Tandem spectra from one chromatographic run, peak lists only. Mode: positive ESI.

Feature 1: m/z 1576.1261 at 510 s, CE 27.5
MINOR [up to 10%] | 994.7751; 806.5709; 763.6266; 542.4927; 493.9958; 456.2237; 259.3224; 198.0900; 184.0978; 125.0003
MAJOR [over 40%] | 184.0740

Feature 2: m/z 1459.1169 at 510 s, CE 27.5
MINOR [up to 10%] | 722.7635; 658.1620; 600.7836; 447.1979; 332.6858; 205.9723; 182.9612; 140.1442; 125.0008
MAJOR [over 40%] | 184.0739

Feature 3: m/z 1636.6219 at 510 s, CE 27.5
MINOR [up to 10%] | 830.5590; 671.5058; 648.5010; 646.6009; 625.5164; 624.5042; 514.2520; 513.2355; 478.3332; 198.0893; 124.9999
MODERATE [10 to 40%] | 829.5557; 828.5550; 771.4895; 770.4839; 769.4814; 623.5043; 146.9822
MAJOR [over 40%] | 647.4960; 646.4911; 645.4876; 184.0739

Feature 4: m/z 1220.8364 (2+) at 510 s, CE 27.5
MODERATE [10 to 40%] | 2083.7915; 1886.0267; 1812.3043; 769.4792; 646.4879; 645.4859; 616.5377; 440.2656; 405.3980; 386.2591; 282.6959; 211.5938
MAJOR [over 40%] | 184.0739

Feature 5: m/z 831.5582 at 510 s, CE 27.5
MINOR [up to 10%] | 772.4827; 648.5014; 647.4954; 646.4876; 626.5146; 147.9862; 125.0003; 104.1072; 91.9525; 87.0999
MODERATE [10 to 40%] | 146.9822; 86.0967
MAJOR [over 40%] | 184.0740

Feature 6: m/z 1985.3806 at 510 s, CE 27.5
MINOR [up to 10%] | 1628.6409; 198.0898; 184.0895; 177.4075; 169.5680; 139.8219
MODERATE [10 to 40%] | 828.5566; 769.4774; 725.5562; 666.4879; 646.4935; 542.4927; 146.9822
MAJOR [over 40%] | 645.4888; 184.0742

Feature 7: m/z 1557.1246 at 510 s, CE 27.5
MINOR [up to 10%] | 264.1013; 164.4100; 157.6356; 144.1514; 123.8685
MODERATE [10 to 40%] | 1275.7068; 855.5786; 802.7951; 726.5610; 725.5602; 645.4872; 630.1791; 474.5073; 229.7531; 184.0734; 146.9817
MAJOR [over 40%] | 672.5077; 671.5046; 667.4913; 666.4856; 543.4971; 542.4930

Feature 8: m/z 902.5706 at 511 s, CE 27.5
MODERATE [10 to 40%] | 791.2734; 773.2632; 771.4244; 720.1190; 464.7383; 317.1785; 217.9257; 182.9297; 98.9846; 66.9766
MAJOR [over 40%] | 91.9549; 91.9483

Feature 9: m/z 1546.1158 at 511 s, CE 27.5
MINOR [up to 10%] | 201.4638; 144.4013
MODERATE [10 to 40%] | 1350.6116; 923.8710; 666.4877; 646.4951; 645.4929; 543.4966; 420.9573; 327.7992; 327.4730; 325.4981; 198.0890; 146.9821
MAJOR [over 40%] | 542.4960; 184.0742

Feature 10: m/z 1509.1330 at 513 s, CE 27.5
MINOR [up to 10%] | 806.5733; 198.0897; 125.0002; 104.1073
MAJOR [over 40%] | 184.0740

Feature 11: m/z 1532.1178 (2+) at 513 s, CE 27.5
MINOR [up to 10%] | 1991.9202; 1910.4578; 726.6829; 725.4296; 682.6321; 646.7333; 646.5859; 624.5070; 623.5067; 548.5037
MODERATE [10 to 40%] | 829.5563; 828.5533; 770.4843; 769.4808; 726.5621; 646.4893; 543.4949
MAJOR [over 40%] | 725.5593; 667.4883; 666.4858; 645.4870; 542.4922

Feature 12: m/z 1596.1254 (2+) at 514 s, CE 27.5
MINOR [up to 10%] | 491.6953; 472.5554
MODERATE [10 to 40%] | 1740.3855; 854.5693; 795.4981; 770.4912; 726.5643; 667.4909; 646.4893; 623.5090; 543.4926
MAJOR [over 40%] | 828.5546; 769.4867; 725.5602; 671.5040; 666.4847; 645.4878; 542.4944

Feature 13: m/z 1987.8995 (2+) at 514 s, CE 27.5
MINOR [up to 10%] | 1596.6409; 1534.1069; 804.5606; 771.4916; 669.4525; 667.4930; 623.5070
MODERATE [10 to 40%] | 830.5634; 829.5554; 770.4822; 728.5251; 726.5707; 725.5517; 671.5045; 666.4885; 647.5005; 543.4977; 542.4948
MAJOR [over 40%] | 828.5558; 769.4799; 646.4912; 645.4887

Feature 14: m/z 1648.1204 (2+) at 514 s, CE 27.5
MINOR [up to 10%] | 2057.5142; 1801.5798; 1781.5336; 1273.8666; 796.4877; 771.4882; 623.5062; 508.0142; 317.1183; 262.3917; 258.6117
MODERATE [10 to 40%] | 854.5789; 829.5605; 795.4924; 770.4886; 672.5100
MAJOR [over 40%] | 828.5541; 769.4790; 671.5031; 646.4896; 645.4864

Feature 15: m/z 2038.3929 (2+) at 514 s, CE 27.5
MINOR [up to 10%] | 3872.8411; 3063.4021; 1687.3313; 816.8947; 624.5114; 623.5086; 606.5737; 556.6122; 543.2897
MODERATE [10 to 40%] | 829.5598; 795.4997; 770.4864; 725.5582; 671.5034; 666.4891; 646.4908
MAJOR [over 40%] | 828.5579; 769.4827; 645.4869

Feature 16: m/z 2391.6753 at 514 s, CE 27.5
MINOR [up to 10%] | 278.3837; 239.4976; 198.0890; 171.0143
MODERATE [10 to 40%] | 1155.1029; 1046.3491; 829.5576; 828.5588; 770.4855; 671.5054; 666.4865; 647.5046; 543.4951; 542.4929
MAJOR [over 40%] | 769.4827; 646.4863; 645.4883; 184.0741

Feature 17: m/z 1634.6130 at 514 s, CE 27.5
MINOR [up to 10%] | 1553.2010; 1151.7727; 829.5494; 770.4870; 646.4922; 645.3982; 623.5050; 617.6128; 572.9172; 513.2394; 441.2402; 198.0892; 184.0737
MODERATE [10 to 40%] | 828.5531; 769.4807; 146.9823
MAJOR [over 40%] | 645.4874

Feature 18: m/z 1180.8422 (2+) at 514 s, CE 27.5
MINOR [up to 10%] | 1785.8115; 875.6046; 771.4870; 736.3453; 647.4944; 584.3926; 544.4996; 507.8635; 507.8019
MODERATE [10 to 40%] | 2353.3928; 829.5524; 828.5568; 770.4850; 769.4810; 726.5680; 725.5607; 667.4904; 543.4984
MAJOR [over 40%] | 666.4847; 646.4897; 645.4876; 542.4923

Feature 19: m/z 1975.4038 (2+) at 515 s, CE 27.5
MODERATE [10 to 40%] | 2642.3071; 1395.2758; 855.5789; 854.5798; 795.4929; 770.4901; 728.5133; 726.5541; 672.5069; 669.4669; 668.4938; 667.4847; 543.4943
MAJOR [over 40%] | 829.5570; 828.5503; 769.4772; 725.5622; 671.5085; 666.4850; 646.4957; 645.4887; 542.4904

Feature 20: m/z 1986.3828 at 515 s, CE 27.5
MINOR [up to 10%] | 1789.5337; 770.4856; 702.0987; 263.8901; 233.1430; 214.3756; 198.0894; 188.9486; 186.8664; 183.6436; 146.4112
MODERATE [10 to 40%] | 828.5560; 769.4812; 666.4881; 646.4937; 543.4996; 542.4944; 184.0737; 146.9816
MAJOR [over 40%] | 645.4865

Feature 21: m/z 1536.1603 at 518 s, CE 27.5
MINOR [up to 10%] | 647.4954; 646.4924; 645.4806; 545.4512; 198.0895; 185.0776; 146.9823; 125.0002
MAJOR [over 40%] | 184.0740

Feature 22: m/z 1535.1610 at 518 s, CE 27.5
MINOR [up to 10%] | 832.5859; 770.4839; 769.4740; 729.5187; 728.5194; 669.4431; 646.4927; 645.4865; 546.4600; 545.4568; 542.4923; 523.4703; 198.0896; 146.9822; 125.0004
MAJOR [over 40%] | 184.0740

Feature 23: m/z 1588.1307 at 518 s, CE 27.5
MINOR [up to 10%] | 840.1614; 806.5731; 672.5147; 671.5031; 198.0900; 185.0776; 146.9819; 124.9998
MAJOR [over 40%] | 184.0740

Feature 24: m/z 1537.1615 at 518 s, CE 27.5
MINOR [up to 10%] | 829.5579; 771.4903; 670.4542; 646.4859; 645.4870; 198.0899; 186.0791; 185.0775; 146.9828; 125.0003
MAJOR [over 40%] | 184.0740

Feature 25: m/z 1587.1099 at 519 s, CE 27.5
MINOR [up to 10%] | 1513.8273; 855.5751; 796.5015; 770.4802; 754.5419; 696.4716; 666.4863; 649.5294; 621.4929; 554.7838; 542.4921; 198.0897
MODERATE [10 to 40%] | 795.5010; 755.5460; 695.4654; 646.4903; 572.4771; 571.4766
MAJOR [over 40%] | 672.5045; 671.5075; 184.0740; 146.9823

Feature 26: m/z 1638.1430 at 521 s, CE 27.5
MINOR [up to 10%] | 832.5950; 806.5799; 671.5135; 198.0901; 146.9820; 125.0004
MAJOR [over 40%] | 184.0741

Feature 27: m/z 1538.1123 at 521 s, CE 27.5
MINOR [up to 10%] | 806.5724; 732.5561; 198.0898; 125.0003
MAJOR [over 40%] | 184.0741

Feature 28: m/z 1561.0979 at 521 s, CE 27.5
MODERATE [10 to 40%] | 829.5693; 828.5632; 770.4775; 769.4807; 755.5441; 754.5374; 696.4761; 695.4636; 672.5089; 671.5029; 669.4548; 623.5084; 572.4752; 550.4945; 549.4902; 545.4592; 198.0899
MAJOR [over 40%] | 646.4918; 645.4883; 571.4724; 184.0741; 146.9823

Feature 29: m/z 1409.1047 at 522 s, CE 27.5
MINOR [up to 10%] | 1377.6885; 1094.3700; 706.5316; 449.8039; 324.1270; 182.2203; 125.0005
MAJOR [over 40%] | 184.0740

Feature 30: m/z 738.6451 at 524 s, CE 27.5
MINOR [up to 10%] | 125.0001; 86.0967
MAJOR [over 40%] | 184.0741

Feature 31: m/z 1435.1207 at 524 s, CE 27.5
MINOR [up to 10%] | 1170.3352; 732.5555; 730.8867; 727.9333; 571.4686; 198.0900; 146.9828; 125.0006; 104.1076; 98.9850
MAJOR [over 40%] | 184.0739

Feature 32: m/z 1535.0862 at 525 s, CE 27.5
MINOR [up to 10%] | 1408.6750; 729.9565; 695.4609; 646.4918; 246.6030; 225.0959; 194.2404; 183.6789
MODERATE [10 to 40%] | 146.9823
MAJOR [over 40%] | 184.0740

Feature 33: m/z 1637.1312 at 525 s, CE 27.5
MODERATE [10 to 40%] | 176.4969; 130.0700
MAJOR [over 40%] | 977.6266; 672.5032; 671.5031; 668.2833; 184.0739; 146.9822

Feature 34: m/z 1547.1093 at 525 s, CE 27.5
MINOR [up to 10%] | 202.4151
MODERATE [10 to 40%] | 864.4125; 696.4614; 571.4761; 549.4916; 479.3327; 477.5816; 397.9085; 368.6844; 273.8359; 146.9820
MAJOR [over 40%] | 184.0743

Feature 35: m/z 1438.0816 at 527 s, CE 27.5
MINOR [up to 10%] | 732.5576; 706.5329; 198.0895; 125.0004; 104.1071
MAJOR [over 40%] | 184.0740

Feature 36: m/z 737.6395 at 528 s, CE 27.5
MINOR [up to 10%] | 187.0814; 186.0784; 185.0777; 125.0003; 91.9537; 86.0966
MAJOR [over 40%] | 184.0740

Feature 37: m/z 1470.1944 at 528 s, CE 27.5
MINOR [up to 10%] | 688.0352; 464.4931; 440.2219; 185.0783; 126.0435; 125.0007; 104.1075
MAJOR [over 40%] | 184.0740

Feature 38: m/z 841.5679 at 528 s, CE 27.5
MODERATE [10 to 40%] | 748.8865; 502.8701; 270.1040; 184.0738; 146.1314; 81.9799; 67.9685
MAJOR [over 40%] | 91.9521

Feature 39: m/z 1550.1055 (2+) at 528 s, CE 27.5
MINOR [up to 10%] | 1414.8499; 788.1552; 755.5380; 746.4861; 721.4837; 696.4705; 623.5007; 599.5098; 597.4833; 590.3080
MODERATE [10 to 40%] | 1420.5007; 805.5559; 782.5696; 780.5486; 754.5381; 695.4673; 622.4929; 572.4754; 571.4714
MAJOR [over 40%] | 804.5514; 745.4799; 621.4863

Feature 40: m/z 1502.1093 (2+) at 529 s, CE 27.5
MAJOR [over 40%] | 2536.1230; 732.5522; 622.3226; 540.7884; 360.3413; 343.2065

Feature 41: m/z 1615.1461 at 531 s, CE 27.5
MINOR [up to 10%] | 833.5946; 832.5925; 198.0896; 185.0770; 125.0004
MAJOR [over 40%] | 184.0740

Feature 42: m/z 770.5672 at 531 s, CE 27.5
MINOR [up to 10%] | 125.0006; 91.9503; 86.0967
MAJOR [over 40%] | 184.0741

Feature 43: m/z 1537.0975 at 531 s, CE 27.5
MINOR [up to 10%] | 1528.3275; 805.5540; 804.5444; 755.5432; 746.4828; 696.4728; 549.4842; 408.2306; 313.3717; 198.0902
MODERATE [10 to 40%] | 754.5372; 745.4731; 695.4615; 622.4900; 621.4872; 572.4733; 571.4705
MAJOR [over 40%] | 184.0741; 146.9821

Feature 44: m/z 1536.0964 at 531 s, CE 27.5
MINOR [up to 10%] | 1202.9489; 1041.7311; 974.1700; 525.6573; 395.4129; 346.6602; 198.0892; 182.3925; 182.1556; 135.5740
MODERATE [10 to 40%] | 804.5532; 754.5323; 745.4742; 695.4625; 549.4905
MAJOR [over 40%] | 621.4884; 571.4716; 184.0742; 146.9823

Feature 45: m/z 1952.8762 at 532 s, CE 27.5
MINOR [up to 10%] | 1564.3136; 1116.2091; 818.6661; 805.5582; 754.5471; 695.4650; 599.5028; 439.0417; 437.4653; 350.5941; 325.2327; 209.1497; 198.0897; 183.9128
MODERATE [10 to 40%] | 804.5510; 746.4857; 622.4894; 571.4737; 184.0740; 146.9826
MAJOR [over 40%] | 745.4812; 621.4872

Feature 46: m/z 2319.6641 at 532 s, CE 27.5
MINOR [up to 10%] | 1127.0125; 755.5443; 696.4743; 576.3948; 572.4779; 456.7038; 395.4560; 254.0668; 174.6931; 173.8594
MODERATE [10 to 40%] | 805.5590; 754.5401; 746.4860; 745.4785; 695.4728; 623.4939; 622.4894; 571.4769; 198.0889
MAJOR [over 40%] | 804.5546; 621.4863; 184.0741

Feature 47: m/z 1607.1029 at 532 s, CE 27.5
MINOR [up to 10%] | 1543.2615; 1368.4779; 732.3844; 253.1381; 221.2592; 212.1330; 185.0773; 159.2066; 147.3780; 138.3180; 126.4491; 124.9996; 117.3462
MAJOR [over 40%] | 184.0740

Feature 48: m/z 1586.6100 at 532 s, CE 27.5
MINOR [up to 10%] | 805.5660; 746.4833; 745.3457; 600.5077; 599.5045; 489.2395; 441.2387; 313.2744; 198.0896; 184.0730
MODERATE [10 to 40%] | 804.5544; 745.4803; 622.4906; 146.9823
MAJOR [over 40%] | 621.4876

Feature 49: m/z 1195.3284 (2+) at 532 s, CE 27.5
MINOR [up to 10%] | 1531.9757; 599.5032; 354.6193; 197.3684
MAJOR [over 40%] | 804.5515; 745.4806; 621.4871

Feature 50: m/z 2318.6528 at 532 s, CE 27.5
MINOR [up to 10%] | 593.7524; 550.4962; 372.3427; 355.2400; 257.1457; 198.0898; 170.2104; 162.1571
MODERATE [10 to 40%] | 1546.7100; 805.5659; 804.5494; 754.5394; 750.4587; 745.4860; 622.4935; 571.4722
MAJOR [over 40%] | 621.4856; 184.0740

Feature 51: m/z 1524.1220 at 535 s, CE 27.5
MINOR [up to 10%] | 783.5697; 185.0775; 125.0004
MAJOR [over 40%] | 184.0740

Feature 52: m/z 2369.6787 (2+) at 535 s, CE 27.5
MINOR [up to 10%] | 1587.1519; 1586.1108; 830.5745; 797.5991; 796.5948; 783.5828; 782.5739; 780.5615; 747.4926; 745.3470; 647.5095; 623.4913; 622.5883; 600.5132; 599.5123
MODERATE [10 to 40%] | 806.5610; 746.4832; 622.4916
MAJOR [over 40%] | 805.5582; 804.5545; 745.4803; 621.4877

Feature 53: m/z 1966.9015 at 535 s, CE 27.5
MINOR [up to 10%] | 1304.3572; 805.5571; 783.5772; 782.5734; 780.5594; 747.4854; 746.4852; 721.4852; 623.4958; 600.5120; 599.5056; 597.4915; 526.3331; 313.2747; 198.0892; 185.0770
MODERATE [10 to 40%] | 804.5548; 745.4803; 622.4901; 146.9823
MAJOR [over 40%] | 621.4875; 184.0739

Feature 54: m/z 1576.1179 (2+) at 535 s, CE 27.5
MINOR [up to 10%] | 2016.8088; 1576.1121; 963.2924; 806.5560; 796.5881; 784.5984; 771.8394; 747.4911; 623.4967; 489.2444; 478.3303; 313.2747
MODERATE [10 to 40%] | 783.5789; 782.5750; 746.4808; 599.5051; 526.3322
MAJOR [over 40%] | 805.5562; 804.5527; 745.4815; 622.4911; 621.4868

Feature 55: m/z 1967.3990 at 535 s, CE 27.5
MINOR [up to 10%] | 806.5668; 805.5596; 783.5836; 782.5734; 747.4928; 746.4843; 647.5044; 623.4944; 600.5114; 599.5063; 597.4897; 507.7607; 478.3305; 313.2766; 198.0893; 185.0768; 146.9824
MODERATE [10 to 40%] | 804.5528; 745.4803; 622.4904
MAJOR [over 40%] | 621.4871; 184.0739

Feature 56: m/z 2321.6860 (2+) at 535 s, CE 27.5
MINOR [up to 10%] | 570.1699; 383.3955; 379.7042
MODERATE [10 to 40%] | 4002.1492; 1928.4591; 1124.3500; 830.5980; 805.5579; 783.5740; 776.8633; 758.5780; 755.5415; 745.4836; 732.5572; 622.4903; 621.4872; 528.1059; 361.6898
MAJOR [over 40%] | 804.5570; 782.5718

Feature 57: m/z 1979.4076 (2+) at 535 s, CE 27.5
MINOR [up to 10%] | 1587.1294; 831.5710; 808.5844; 796.5909; 783.5720; 772.5027; 771.4904; 747.4854; 648.5078; 599.5053; 489.2396
MODERATE [10 to 40%] | 830.5754; 806.5691; 805.5574; 782.5715; 746.4847; 647.5040; 623.4929; 622.4925
MAJOR [over 40%] | 804.5546; 745.4804; 621.4876

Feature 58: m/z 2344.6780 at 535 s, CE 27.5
MINOR [up to 10%] | 952.3150; 780.5555; 754.5328; 744.3340; 623.4949; 599.5141; 597.4931; 559.6866; 489.2405; 314.2811; 197.8902; 185.0775
MODERATE [10 to 40%] | 805.5588; 746.4850; 571.4728; 198.0894
MAJOR [over 40%] | 804.5536; 745.4803; 622.4891; 621.4872; 184.0741

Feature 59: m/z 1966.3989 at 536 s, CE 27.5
MINOR [up to 10%] | 1514.9000; 805.5590; 782.5726; 771.4907; 647.5027; 644.0996; 623.4942; 599.5049; 597.4874; 337.3954; 313.2751; 304.2278; 207.8602; 198.0893; 185.0770
MODERATE [10 to 40%] | 804.5554; 746.4853; 745.4835; 622.4897; 146.9823
MAJOR [over 40%] | 621.4871; 184.0740

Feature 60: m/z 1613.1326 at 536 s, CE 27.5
MINOR [up to 10%] | 517.0018; 406.0127; 198.0888; 197.7875; 187.9734; 146.5316; 120.5354; 114.3575
MODERATE [10 to 40%] | 831.5721; 830.5763; 805.5593; 804.5566; 772.5076; 771.5017; 746.4847; 745.4794; 184.0744
MAJOR [over 40%] | 648.5040; 647.5035; 622.4894; 621.4875; 146.9822

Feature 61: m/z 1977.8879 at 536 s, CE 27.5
MINOR [up to 10%] | 1746.7999; 1095.9583; 950.0928; 736.8804; 649.4369; 647.5079; 621.6460; 599.5087; 541.7227; 479.3376; 313.2762; 216.8717; 208.4400; 198.0897
MODERATE [10 to 40%] | 805.5607; 804.5533; 746.4844; 622.4894; 184.0740; 146.9823
MAJOR [over 40%] | 745.4805; 621.4878

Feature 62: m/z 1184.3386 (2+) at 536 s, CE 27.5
MODERATE [10 to 40%] | 1408.5132; 804.5568; 746.4828; 674.5126; 622.4883; 597.4887; 508.4930; 331.3177; 283.8782; 193.6148; 184.0875; 181.9142
MAJOR [over 40%] | 745.4827; 621.4902; 184.0744

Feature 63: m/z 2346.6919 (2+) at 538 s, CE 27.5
MINOR [up to 10%] | 2019.7273; 873.7739; 831.5790; 732.5622; 594.9147; 507.8897; 356.1739
MODERATE [10 to 40%] | 1564.1438; 830.5726; 806.5661; 783.5762; 780.5526; 746.4849; 745.4850; 721.4838; 647.5048; 622.4907; 597.4897
MAJOR [over 40%] | 805.5584; 804.5498; 782.5728; 621.4874

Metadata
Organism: Mus musculus
Mass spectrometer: Thermo Q Exactive Orbitrap
Study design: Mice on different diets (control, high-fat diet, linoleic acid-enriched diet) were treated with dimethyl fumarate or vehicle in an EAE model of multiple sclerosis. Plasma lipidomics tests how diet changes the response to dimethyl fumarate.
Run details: treatment: dimethyl fumarate; material: blood plasma; medium: linoleic acid-enriched diet; diet: LA; chromatography: Reversed phase; Thermo Acclaim C30 (150 x 2.1mm,3um)
Data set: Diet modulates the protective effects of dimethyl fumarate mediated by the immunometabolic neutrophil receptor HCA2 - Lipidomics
